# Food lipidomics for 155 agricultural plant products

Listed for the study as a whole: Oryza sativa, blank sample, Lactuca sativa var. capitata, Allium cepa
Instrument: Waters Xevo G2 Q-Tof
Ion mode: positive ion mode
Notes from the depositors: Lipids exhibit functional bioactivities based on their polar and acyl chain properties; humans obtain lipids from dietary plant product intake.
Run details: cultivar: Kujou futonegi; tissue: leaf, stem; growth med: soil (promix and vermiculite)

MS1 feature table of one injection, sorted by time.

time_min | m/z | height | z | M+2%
0.51 | 301.003 | 4.2e2 | - | -
0.51 | 257.193 | 4.1e2 | - | -
0.51 | 165.058 | 3.7e2 | - | -
0.52 | 317.988 | 6.2e2 | - | -
0.52 | 228.194 | 5.9e2 | - | -
0.52 | 354.993 | 5.5e2 | - | -
0.52 | 188.956 | 4.2e2 | - | -
0.52 | 314.967 | 3.3e2 | - | -
0.52 | 210.980 | 2.9e2 | - | -
0.52 | 591.029 | 2.9e2 | - | -
0.52 | 381.063 | 2.7e2 | - | -
0.52 | 255.159 | 1.1e3 | - | -
0.52 | 219.037 | 4.8e2 | - | -
0.52 | 309.033 | 4.0e2 | - | -
0.52 | 182.123 | 2.8e2 | - | -
0.52 | 199.012 | 2.8e2 | - | -
0.53 | 115.060 | 5.2e2 | - | -
0.53 | 413.036 | 4.2e2 | - | -
0.53 | 285.005 | 7.2e2 | - | -
0.53 | 517.017 | 5.7e2 | - | -
0.53 | 190.960 | 5.3e2 | - | -
0.53 | 535.020 | 3.3e2 | - | -
0.53 | 135.081 | 1.1e3 | - | -
0.53 | 127.112 | 3.5e2 | - | -
0.54 | 187.132 | 9.3e2 | - | -
0.54 | 519.033 | 4.1e2 | - | -
0.54 | 177.052 | 3.5e2 | - | -
0.54 | 589.024 | 3.5e2 | - | -
0.54 | 207.093 | 2.6e2 | - | -
0.54 | 237.038 | 8.5e2 | - | -
0.54 | 219.033 | 6.4e2 | - | -
0.54 | 390.985 | 6.1e2 | - | -
0.54 | 341.032 | 4.7e2 | - | -
0.54 | 179.005 | 4.6e2 | - | -
0.54 | 149.026 | 4.3e2 | - | -
0.54 | 199.183 | 3.8e2 | - | -
0.54 | 251.023 | 3.7e2 | - | -
0.55 | 173.154 | 6.0e2 | - | -
0.55 | 332.979 | 4.8e2 | - | -
0.55 | 309.020 | 2.8e2 | - | -
